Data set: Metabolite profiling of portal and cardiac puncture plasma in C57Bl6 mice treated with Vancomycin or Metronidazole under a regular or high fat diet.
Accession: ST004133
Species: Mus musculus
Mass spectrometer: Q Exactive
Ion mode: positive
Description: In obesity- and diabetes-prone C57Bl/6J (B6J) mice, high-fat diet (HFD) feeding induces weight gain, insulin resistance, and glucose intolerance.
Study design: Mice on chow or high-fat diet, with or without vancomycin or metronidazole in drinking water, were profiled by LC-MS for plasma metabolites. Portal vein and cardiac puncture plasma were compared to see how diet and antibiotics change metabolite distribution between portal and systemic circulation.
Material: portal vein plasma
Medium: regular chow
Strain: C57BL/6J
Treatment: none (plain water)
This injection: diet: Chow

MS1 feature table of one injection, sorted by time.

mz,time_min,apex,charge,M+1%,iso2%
617.349,6.48,1.4e6,1,31,6
77.293,6.48,5.4e5,-,-,-
763.462,6.48,3.2e5,-,-,-
409.289,6.49,2.8e6,-,-,-
353.142,6.49,1.0e6,1,25,-
661.313,6.49,4.4e5,-,-,-
139.122,6.49,2.8e5,-,-,-
367.268,6.50,2.9e5,-,-,-
90.275,6.50,2.9e5,-,-,-
156.137,6.50,2.6e5,-,-,-
449.282,6.50,2.5e6,1,24,3
410.292,6.50,6.4e5,-,-,-
264.194,6.50,2.5e5,-,-,-
254.196,6.50,2.2e5,-,-,-
394.182,6.51,1.2e6,1,24,37
214.154,6.51,9.5e5,-,-,-
128.106,6.51,5.3e5,-,-,-
123.091,6.51,2.1e5,-,-,-
106.823,6.52,4.4e5,-,-,-
218.047,6.52,2.3e5,-,-,-
272.206,6.52,1.2e6,1,11,-
171.148,6.52,7.7e5,-,-,-
156.101,6.52,6.8e5,1,7,-
87.055,6.52,2.4e5,-,-,-
104.061,6.52,2.2e5,-,-,-
114.066,6.53,2.7e6,-,-,-
100.111,6.53,1.3e6,1,8,-
204.058,6.53,5.1e5,-,-,-
124.086,6.53,5.0e5,-,-,-
90.976,6.53,4.3e5,-,-,-
365.114,6.53,3.2e5,-,-,-
146.153,6.53,3.1e5,-,-,-
300.199,6.53,2.4e5,-,-,-
173.077,6.54,2.8e5,-,-,-
102.127,6.54,1.4e6,-,-,-
101.070,6.54,7.3e5,-,-,-
399.305,6.54,1.3e6,1,19,-
256.098,6.54,2.5e5,-,-,-
173.200,6.54,2.2e5,-,-,-
136.111,6.55,8.0e5,1,12,-
83.060,6.55,3.5e5,-,-,-
201.068,6.56,1.4e6,1,9,6
200.073,6.56,4.8e5,1,17,26
473.208,6.57,2.2e5,-,-,-
136.047,6.57,3.7e6,1,4,-
115.069,6.57,3.0e6,1,8,-
160.132,6.57,4.1e5,1,8,-
158.153,6.57,2.2e5,-,-,-
489.222,6.58,1.5e6,-,-,-
115.063,6.58,8.1e5,-,-,-
249.105,6.58,7.0e5,1,6,-
525.285,6.58,4.2e5,-,-,-
289.045,6.58,3.7e5,-,-,-
790.566,6.58,2.8e6,1,52,-
376.164,6.58,1.3e6,1,19,6
86.071,6.58,4.0e5,-,-,-
345.088,6.58,3.2e5,-,-,-
115.069,6.58,3.2e6,-,-,-
467.240,6.58,1.1e6,1,19,-
790.603,6.58,8.5e5,1,57,8
490.226,6.59,3.5e5,-,-,-
729.337,6.59,2.7e5,1,52,-
411.305,6.60,2.5e5,1,26,-
766.568,6.60,2.0e6,1,56,-
130.097,6.60,2.2e5,-,-,-
173.070,6.61,7.7e5,1,14,-
415.300,6.61,7.7e5,1,21,-
764.552,6.61,3.5e5,1,66,-
604.350,6.61,1.1e6,1,33,-
86.948,6.62,3.1e5,-,-,-
89.617,6.62,3.1e5,-,-,-
427.386,6.63,3.3e5,1,32,-
792.582,6.64,2.5e6,1,53,-
794.597,6.64,2.2e6,1,50,-
796.576,6.64,1.6e6,1,45,-
87.060,6.64,1.0e6,1,7,-
86.948,6.64,2.4e6,-,-,-
146.092,6.64,5.4e5,-,-,-
794.560,6.64,5.1e5,-,-,-
227.078,6.64,2.2e5,-,-,-
74.096,6.65,2.5e6,-,-,-
86.726,6.65,5.6e5,-,-,-
204.044,6.65,3.7e5,-,-,-
87.171,6.65,2.4e5,-,-,-
86.948,6.65,2.9e6,-,-,-
87.061,6.65,1.9e6,1,2,-
87.060,6.65,1.4e6,1,3,-
159.091,6.65,4.8e5,-,-,-
276.099,6.65,4.2e5,1,9,-
195.638,6.65,3.1e5,-,-,-
146.059,6.65,2.2e5,-,-,-
86.950,6.66,3.8e6,-,-,-
86.726,6.66,7.6e5,-,-,-
792.545,6.66,4.7e5,1,53,-
795.564,6.66,2.2e5,-,-,-
74.096,6.66,2.7e6,-,-,-
87.396,6.66,1.1e6,-,-,-
428.371,6.66,6.7e5,1,26,-
86.724,6.66,5.0e5,-,-,-
204.040,6.67,2.4e5,-,-,-
768.583,6.67,3.5e6,1,44,-
234.068,6.67,9.3e5,1,12,-
778.531,6.67,5.0e5,1,53,-
798.591,6.67,6.3e5,1,52,-
742.569,6.68,7.7e5,1,47,-
87.507,6.68,2.1e6,-,-,-
426.355,6.68,9.2e5,1,31,-
87.174,6.69,1.9e6,-,-,-
87.172,6.69,1.4e6,-,-,-
301.119,6.69,8.3e5,-,-,-
87.619,6.69,4.5e5,-,-,-
87.509,6.70,3.3e6,-,-,-
87.508,6.70,2.6e6,-,-,-
84.282,6.70,1.2e6,-,-,-
770.595,6.70,6.1e5,1,47,-
196.646,6.70,5.5e5,-,-,-
196.897,6.70,2.3e5,-,-,-
84.282,6.70,2.7e6,-,-,-
770.561,6.70,9.3e5,1,50,-
787.520,6.70,5.6e5,-,-,-
773.617,6.70,3.3e5,-,-,-
209.091,6.70,3.1e5,-,-,-
84.393,6.71,1.2e6,-,-,-
84.506,6.71,1.0e6,-,-,-
117.065,6.71,3.7e5,-,-,-
399.355,6.72,2.7e5,-,-,-
84.393,6.72,3.8e6,-,-,-
184.072,6.72,1.4e6,-,-,-
178.133,6.73,3.5e5,-,-,-
84.059,6.73,2.3e5,-,-,-
424.339,6.74,3.3e5,1,21,-
74.096,6.75,2.1e6,-,-,-
757.551,6.75,3.1e6,-,-,-
84.507,6.75,1.8e6,-,-,-
270.216,6.75,4.3e5,-,-,-
84.619,6.76,8.9e5,-,-,-
189.639,6.76,8.7e5,-,-,-
84.617,6.76,4.5e5,-,-,-
84.616,6.76,2.5e5,-,-,-
189.890,6.76,3.2e5,-,-,-
744.548,6.76,2.7e6,1,44,-
781.045,6.76,2.5e5,-,-,-
746.562,6.77,1.4e6,1,50,-
425.284,6.77,2.6e5,-,-,-
746.599,6.77,3.2e6,1,49,-
744.584,6.77,2.7e6,1,48,-
400.339,6.77,1.9e6,1,27,-
769.553,6.77,3.4e5,2,83,-
81.393,6.77,2.4e5,-,-,-
730.532,6.78,2.4e6,1,43,-
763.593,6.78,2.2e6,1,27,4
718.568,6.79,8.6e5,1,40,-
748.576,6.79,6.0e5,1,42,-
774.556,6.79,4.0e5,1,49,-
716.553,6.79,3.8e5,1,63,-
754.529,6.79,3.3e5,-,-,-
102.127,6.79,1.5e6,-,-,-
81.616,6.79,9.8e5,-,-,-
81.615,6.79,6.2e5,-,-,-
748.608,6.79,3.6e5,1,31,-
768.543,6.79,3.2e5,2,47,-
398.324,6.79,3.0e5,1,20,-
564.355,6.80,2.3e6,1,31,9
720.547,6.80,8.3e5,1,41,-
81.728,6.80,3.9e5,-,-,-
81.727,6.80,2.2e5,-,-,-
234.097,6.80,4.1e5,1,9,-
206.091,6.80,3.4e5,-,-,-
139.122,6.80,2.8e5,-,-,-
246.077,6.80,2.6e5,-,-,-
260.104,6.81,5.0e5,-,-,-
369.283,6.81,2.7e5,-,-,-
706.532,6.81,1.8e6,1,43,11
720.583,6.81,1.5e6,1,47,12
648.375,6.81,1.4e6,-,-,-
275.115,6.81,6.4e5,1,12,-
276.099,6.81,6.3e5,1,12,-
301.283,6.81,4.5e5,1,20,-
371.324,6.81,3.7e5,-,-,-
88.075,6.81,3.6e5,-,-,-
348.143,6.81,2.2e5,-,-,-
204.040,6.82,2.4e5,-,-,-
128.130,6.82,1.2e6,-,-,-
252.180,6.82,2.1e5,-,-,-
173.129,6.83,1.3e6,-,-,-
191.080,6.83,3.9e5,-,-,-
193.096,6.83,3.3e5,1,14,-
175.139,6.83,1.5e6,-,-,-
347.140,6.83,1.0e6,-,-,-
272.206,6.83,7.9e5,1,12,-
649.378,6.83,4.6e5,-,-,-
144.981,6.84,8.0e5,-,-,-
369.121,6.84,3.7e5,1,22,-
653.330,6.84,3.1e5,1,30,-
393.306,6.84,3.0e5,1,28,-
204.038,6.84,2.4e5,-,-,-
131.048,6.84,5.3e5,1,14,-
146.979,6.84,4.6e5,1,5,-
114.066,6.84,3.2e5,-,-,-
149.059,6.85,7.8e5,1,12,-
221.091,6.85,5.0e5,1,7,-
190.085,6.85,3.1e5,-,-,-
167.083,6.85,3.6e5,-,-,-
188.067,6.85,2.9e5,-,-,-
102.127,6.85,2.2e6,-,-,-
118.064,6.85,3.1e5,-,-,-
103.054,6.85,2.1e5,-,-,-
173.129,6.86,3.7e6,-,-,-
210.049,6.86,2.3e6,1,11,-
218.099,6.86,1.1e6,1,11,-
127.124,6.86,1.1e6,1,3,-
776.571,6.86,2.3e5,1,41,-
370.293,6.87,2.7e5,1,26,-
130.158,6.88,8.3e5,-,-,-
102.127,6.89,2.5e6,-,-,-
171.148,6.89,1.2e6,-,-,-
372.308,6.89,4.2e5,1,28,-
88.112,6.89,4.1e5,1,10,-
74.071,6.89,7.5e5,-,-,-
151.096,6.89,3.4e5,-,-,-
427.300,6.89,4.6e5,-,-,-
239.147,6.90,2.4e5,-,-,-
130.097,6.91,8.6e5,1,6,-
102.127,6.91,2.7e6,-,-,-
101.070,6.91,8.9e5,-,-,-
143.153,6.91,3.9e5,-,-,-
173.200,6.91,3.0e5,-,-,-
81.017,6.92,7.1e5,-,-,-
286.222,6.92,7.0e5,1,16,-
146.164,6.92,3.9e5,1,11,-
83.060,6.92,3.2e5,-,-,-
123.091,6.92,3.0e5,-,-,-
128.081,6.93,2.2e6,1,6,-
101.070,6.93,9.3e5,-,-,-
173.077,6.93,3.8e5,1,10,-
124.086,6.93,3.7e5,-,-,-
102.127,6.93,2.7e6,1,7,-
72.080,6.93,6.1e5,-,-,-
158.153,6.93,5.1e5,-,-,-
130.108,6.93,2.2e5,-,-,-
155.010,6.94,3.4e5,-,-,-
347.296,6.95,7.3e5,1,25,-
391.281,6.95,2.2e5,-,-,-
288.153,6.96,1.1e6,-,-,-
73.083,6.96,2.3e5,-,-,-
74.060,6.96,2.2e5,-,-,-
136.075,6.96,2.0e6,1,11,-
193.139,6.96,8.6e5,-,-,-
195.137,6.96,5.2e5,-,-,-
363.293,6.96,2.5e5,-,-,-
165.054,6.97,3.1e6,1,12,-
158.963,6.97,2.9e5,-,-,-
226.043,6.97,1.3e6,1,15,-
123.043,6.97,4.0e5,-,-,-
274.096,6.97,2.1e5,-,-,-
150.127,6.97,1.8e6,-,-,-
608.381,6.97,1.2e6,-,-,-
308.125,6.97,8.9e5,-,-,-
365.276,6.97,8.5e5,1,12,-
362.017,6.97,3.0e5,-,-,-
261.129,6.98,2.8e5,-,-,-
396.184,6.98,2.6e5,-,-,-
160.002,6.98,2.3e5,-,-,-
154.122,6.99,6.7e5,-,-,-
609.383,6.99,3.5e5,-,-,-
260.158,6.99,3.5e5,-,-,-
346.704,6.99,2.5e5,-,-,-
234.156,6.99,1.4e6,-,-,-
613.335,6.99,8.0e5,1,46,-
697.355,6.99,7.0e5,1,35,-
194.127,6.99,6.6e5,-,-,-
355.217,6.99,4.8e5,2,48,-
209.104,6.99,4.3e5,-,-,-
160.000,7.00,2.6e5,-,-,-
130.108,7.00,2.5e5,-,-,-
692.400,7.00,1.1e6,1,37,-
135.101,7.00,2.3e5,-,-,-
229.201,7.01,2.8e5,-,-,-
167.153,7.01,3.5e5,-,-,-
235.159,7.01,2.2e5,-,-,-
226.950,7.02,5.3e5,-,-,-
185.164,7.03,1.1e6,1,12,-
163.132,7.03,6.4e5,-,-,-
217.103,7.03,3.3e5,-,-,-
139.122,7.03,2.6e5,-,-,-
143.153,7.03,4.7e5,1,8,-
102.127,7.04,2.6e6,-,-,-
240.179,7.04,2.3e5,-,-,-
86.096,7.04,1.2e6,-,-,-
173.200,7.04,3.1e5,1,15,-
145.169,7.04,2.6e5,1,16,-
101.070,7.05,8.4e5,-,-,-
173.077,7.05,4.2e5,-,-,-
100.111,7.05,2.4e5,-,-,-
83.060,7.05,3.1e5,-,-,-
160.107,7.05,1.2e6,1,6,-
116.081,7.05,9.0e5,1,6,-
171.184,7.05,5.2e5,1,11,-
90.091,7.05,4.1e5,-,-,-
144.981,7.05,2.5e5,-,-,-
195.122,7.06,5.5e5,-,-,-
151.096,7.06,3.0e5,-,-,-
176.065,7.06,2.7e6,-,-,-
192.158,7.06,6.3e5,1,12,-
130.086,7.07,9.9e5,-,-,-
780.544,7.08,2.1e5,1,67,-
87.099,7.10,1.2e6,1,2,-
312.038,7.10,4.3e5,-,-,-
237.085,7.10,3.5e5,1,20,-
140.999,7.10,2.8e5,-,-,-
244.051,7.10,2.5e5,-,-,-
173.127,7.10,2.5e5,-,-,-
329.140,7.10,6.7e5,-,-,-
397.127,7.10,2.8e5,-,-,-
482.216,7.10,2.7e5,-,-,-
118.097,7.11,5.5e5,1,5,-
102.127,7.13,2.3e6,-,-,-
204.044,7.15,2.8e5,-,-,-
652.406,7.16,8.6e5,1,30,7
783.630,7.16,7.2e5,1,51,-
189.086,7.16,7.0e5,1,9,-
170.024,7.16,3.5e5,-,-,-
799.661,7.16,1.1e6,-,-,-
368.717,7.16,3.1e5,2,37,-
211.068,7.16,2.5e5,-,-,-
130.086,7.17,1.3e6,1,8,-
736.426,7.17,8.3e5,1,35,11
104.052,7.18,1.6e6,-,-,-
151.061,7.18,1.5e6,1,8,5
377.230,7.18,1.3e6,2,38,-
166.052,7.18,1.0e6,-,-,-
771.630,7.18,2.3e5,1,52,-
344.226,7.18,3.2e5,1,17,-
86.096,7.19,3.7e6,-,-,-
194.021,7.19,1.4e6,1,8,5
135.027,7.19,2.2e5,-,-,-
757.614,7.19,6.7e5,1,53,-
114.091,7.19,3.7e5,-,-,-
302.194,7.19,2.8e5,1,25,-
188.034,7.19,2.6e5,-,-,-
176.065,7.20,1.2e6,-,-,-
148.042,7.20,2.7e6,-,-,-
102.127,7.20,2.3e6,-,-,-
273.088,7.21,1.8e6,1,14,5
773.646,7.21,5.0e5,1,50,16
176.065,7.21,3.0e6,-,-,-
759.630,7.21,9.7e5,1,48,13
244.052,7.22,2.2e5,-,-,-
329.140,7.22,3.6e5,1,17,-
176.065,7.23,3.4e6,1,6,-
364.103,7.23,3.8e5,-,-,-
312.038,7.23,3.0e5,-,-,-
729.584,7.24,8.5e5,1,45,-
260.122,7.24,6.8e5,1,11,-
731.600,7.24,1.6e6,1,53,12
123.091,7.24,5.4e5,-,-,-
753.580,7.24,3.0e5,1,48,-
177.105,7.26,4.6e5,-,-,-
717.584,7.26,2.8e5,1,39,-
123.091,7.28,9.6e5,1,8,-
116.106,7.29,1.2e6,-,-,-
114.091,7.30,9.7e5,1,8,-
78.173,7.30,7.5e5,-,-,-
443.295,7.30,6.2e5,1,23,-
78.171,7.30,5.3e5,-,-,-
78.284,7.30,3.3e5,-,-,-
130.108,7.30,2.6e5,-,-,-
78.283,7.30,2.1e5,-,-,-
184.072,7.31,5.5e5,1,8,-
132.137,7.31,3.8e5,1,12,-
236.163,7.31,2.2e5,1,17,-
86.096,7.32,7.8e5,-,-,-
701.553,7.32,3.4e6,1,44,-
696.431,7.32,3.4e5,1,36,-
719.564,7.32,2.9e5,1,39,-
726.052,7.32,2.5e5,-,-,-
357.233,7.32,4.5e5,2,39,-
75.099,7.33,6.9e5,-,-,-
780.451,7.33,3.4e5,1,41,12
399.243,7.33,1.4e6,2,42,-
689.553,7.33,1.3e6,1,43,-
303.099,7.33,2.6e5,1,17,-
116.106,7.34,3.0e6,1,6,-
102.127,7.34,2.4e6,-,-,-
158.963,7.34,1.3e6,-,-,-
390.730,7.34,2.4e5,2,37,-
401.721,7.35,4.1e5,2,31,-
675.537,7.35,2.3e5,1,45,13
102.127,7.36,2.8e6,1,7,-
725.550,7.36,3.6e6,1,42,9
711.535,7.36,9.9e5,1,38,12
723.535,7.36,8.4e5,1,53,-
217.103,7.36,5.5e5,-,-,-
793.537,7.36,5.3e5,1,53,18
209.084,7.37,7.7e5,1,8,-
785.406,7.37,2.4e5,1,42,-
261.129,7.37,2.8e5,-,-,-
210.132,7.37,8.1e5,1,8,-
90.973,7.37,6.2e5,-,-,-
90.971,7.37,2.4e5,-,-,-
